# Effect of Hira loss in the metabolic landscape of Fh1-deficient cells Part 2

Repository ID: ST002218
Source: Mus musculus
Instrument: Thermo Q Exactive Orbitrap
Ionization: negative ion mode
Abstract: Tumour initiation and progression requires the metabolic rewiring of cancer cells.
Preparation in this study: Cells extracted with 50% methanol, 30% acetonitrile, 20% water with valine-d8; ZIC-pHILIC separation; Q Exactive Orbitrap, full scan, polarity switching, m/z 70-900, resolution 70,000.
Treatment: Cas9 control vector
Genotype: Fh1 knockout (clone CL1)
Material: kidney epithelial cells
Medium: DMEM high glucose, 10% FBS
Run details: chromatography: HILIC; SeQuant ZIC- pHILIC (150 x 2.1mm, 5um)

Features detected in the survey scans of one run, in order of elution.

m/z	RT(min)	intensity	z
96.970	0.18	4.6e5	-
85.030	0.25	5.5e5	-
117.019	0.25	3.9e5	-
91.040	0.25	2.2e5	-
96.970	0.36	4.6e5	-
128.035	0.46	9.1e5	-
96.970	0.48	4.6e5	-
73.030	0.61	8.2e5	-
128.035	0.63	8.9e5	-
112.052	0.63	4.3e5	1
129.056	0.78	3.5e5	-
112.052	0.91	4.0e5	-
117.019	0.91	4.0e5	-
73.030	0.97	8.3e5	-
128.035	0.99	8.8e5	-
94.981	1.08	8.9e5	-
307.167	1.14	1.3e5	-
810.531	1.16	1.0e6	1
865.505	1.16	6.3e5	1
835.535	1.16	5.7e5	1
812.546	1.16	5.1e5	1
821.532	1.16	3.9e5	1
791.488	1.16	3.9e5	1
808.514	1.16	3.7e5	1
793.503	1.16	2.9e5	1
782.500	1.16	2.5e5	1
841.503	1.16	1.8e5	1
845.532	1.16	1.5e5	-
843.517	1.16	1.3e5	-
717.473	1.16	1.2e5	-
767.488	1.16	9.8e4	-
465.305	1.18	1.2e6	1
859.535	1.18	1.1e6	1
861.551	1.18	9.7e5	1
819.519	1.18	9.5e5	1
833.520	1.18	8.3e5	1
489.278	1.18	7.6e5	1
773.535	1.18	6.5e5	-
774.539	1.18	6.4e5	1
758.499	1.18	6.2e5	1
745.504	1.18	5.9e5	-
772.529	1.18	5.5e5	-
732.483	1.18	5.2e5	1
725.535	1.18	4.0e5	-
771.520	1.18	3.9e5	-
784.515	1.18	3.9e5	1
881.520	1.18	3.9e5	1
740.524	1.18	3.5e5	-
817.504	1.18	3.2e5	-
831.504	1.18	2.7e5	1
795.518	1.18	2.7e5	1
807.503	1.18	2.5e5	-
797.534	1.18	2.4e5	1
873.550	1.18	2.4e5	1
806.499	1.18	2.2e5	-
855.505	1.18	2.2e5	1
769.503	1.18	2.0e5	1
871.534	1.18	2.0e5	-
743.489	1.18	1.9e5	1
805.487	1.18	1.8e5	-
838.563	1.18	1.6e5	-
816.577	1.18	1.2e5	-
441.204	1.18	9.6e4	-
750.546	1.20	8.7e5	1
738.510	1.20	8.1e5	1
736.493	1.20	4.0e5	-
856.608	1.20	2.5e5	1
850.563	1.20	2.2e5	-
800.547	1.20	2.1e5	-
719.488	1.20	1.9e5	-
587.386	1.20	1.8e5	-
688.493	1.20	1.7e5	-
814.561	1.20	1.7e5	1
875.622	1.20	1.4e5	-
718.480	1.20	1.2e5	-
840.577	1.20	9.4e4	-
599.359	1.22	8.2e5	1
720.499	1.22	6.9e5	1
828.578	1.22	6.0e5	1
840.541	1.22	5.7e5	1
852.577	1.22	5.6e5	1
714.509	1.22	4.9e5	1
273.128	1.22	4.1e5	2
671.467	1.22	2.5e5	1
671.418	1.22	2.4e5	1
698.514	1.22	2.1e5	-
421.227	1.22	2.1e5	-
864.540	1.22	2.0e5	-
536.505	1.22	1.8e5	-
669.402	1.22	1.6e5	-
534.490	1.22	1.5e5	-
712.494	1.22	1.4e5	-
672.499	1.22	1.4e5	-
696.498	1.22	1.3e5	-
72.828	1.22	9.4e4	-
842.557	1.24	1.2e6	-
778.562	1.24	1.1e6	1
866.557	1.24	8.4e5	1
870.590	1.24	8.0e5	1
339.200	1.24	7.3e5	1
806.593	1.24	6.3e5	1
854.593	1.24	6.0e5	1
433.141	1.24	4.8e5	-
830.592	1.24	4.3e5	1
742.541	1.24	4.3e5	1
892.573	1.24	3.8e5	1
653.407	1.24	3.5e5	1
577.358	1.24	2.7e5	-
805.544	1.24	2.5e5	-
309.280	1.24	2.3e5	-
587.888	1.24	2.3e5	-
645.451	1.24	2.1e5	-
824.547	1.24	1.8e5	1
838.525	1.24	1.7e5	-
687.412	1.24	1.6e5	-
878.594	1.24	1.5e5	-
437.257	1.24	1.3e5	-
858.587	1.24	1.1e5	-
365.343	1.24	1.1e5	-
868.573	1.26	1.1e6	1
804.577	1.26	7.9e5	1
724.530	1.26	7.2e5	-
776.546	1.26	6.4e5	1
832.572	1.26	6.3e5	1
311.100	1.26	5.4e5	1
802.562	1.26	5.2e5	1
872.604	1.26	4.9e5	1
894.588	1.26	4.2e5	1
353.201	1.26	3.5e5	-
778.525	1.26	3.5e5	1
834.586	1.26	3.0e5	-
814.525	1.26	2.8e5	1
752.557	1.26	2.5e5	-
832.608	1.26	2.1e5	1
342.247	1.26	2.1e5	-
830.556	1.26	1.9e5	-
880.609	1.26	1.5e5	-
860.604	1.26	1.2e5	-
699.496	1.26	1.2e5	-
465.288	1.26	1.1e5	-
643.435	1.26	1.0e5	-
279.164	1.28	6.8e5	-
354.248	1.28	5.7e5	-
826.561	1.28	4.6e5	1
303.233	1.28	4.6e5	-
327.233	1.28	3.7e5	-
896.603	1.28	3.2e5	1
326.234	1.28	2.9e5	-
726.545	1.28	2.4e5	-
337.206	1.28	1.9e5	-
686.478	1.28	1.8e5	-
313.079	1.28	1.7e5	-
737.497	1.28	1.6e5	-
397.227	1.28	1.6e5	-
367.216	1.28	1.6e5	-
409.311	1.28	1.3e5	-
307.265	1.28	1.3e5	-
616.472	1.28	1.2e5	-
297.153	1.31	1.0e6	1
269.249	1.31	8.3e5	1
806.556	1.31	6.7e5	1
804.540	1.31	4.8e5	-
716.525	1.31	3.2e5	1
342.229	1.31	2.8e5	-
323.190	1.31	2.7e5	-
275.168	1.31	2.6e5	-
299.259	1.31	2.5e5	-
700.530	1.31	2.4e5	1
329.249	1.31	2.0e5	-
313.105	1.31	1.7e5	-
434.145	1.31	1.5e5	-
762.550	1.31	1.4e5	-
269.132	1.33	1.2e6	1
241.218	1.33	8.8e5	1
253.218	1.33	8.6e5	1
250.145	1.33	7.0e5	-
843.562	1.33	5.5e5	-
297.244	1.33	3.5e5	-
279.233	1.33	3.1e5	-
269.212	1.33	2.8e5	-
735.532	1.33	2.7e5	1
379.156	1.33	2.2e5	-
788.512	1.33	1.9e5	-
622.309	1.33	1.7e5	-
355.286	1.33	1.6e5	-
417.359	1.33	1.4e5	-
381.231	1.33	1.4e5	-
851.565	1.33	1.2e5	-
314.216	1.33	1.0e5	-
199.170	1.35	1.2e6	1
258.153	1.35	6.7e5	1
849.606	1.35	4.8e5	1
248.080	1.35	4.4e5	-
291.161	1.35	4.2e5	-
231.176	1.35	3.4e5	-
247.170	1.35	3.4e5	-
213.186	1.35	2.9e5	-
239.129	1.35	2.8e5	-
524.300	1.35	2.7e5	-
238.072	1.35	2.7e5	-
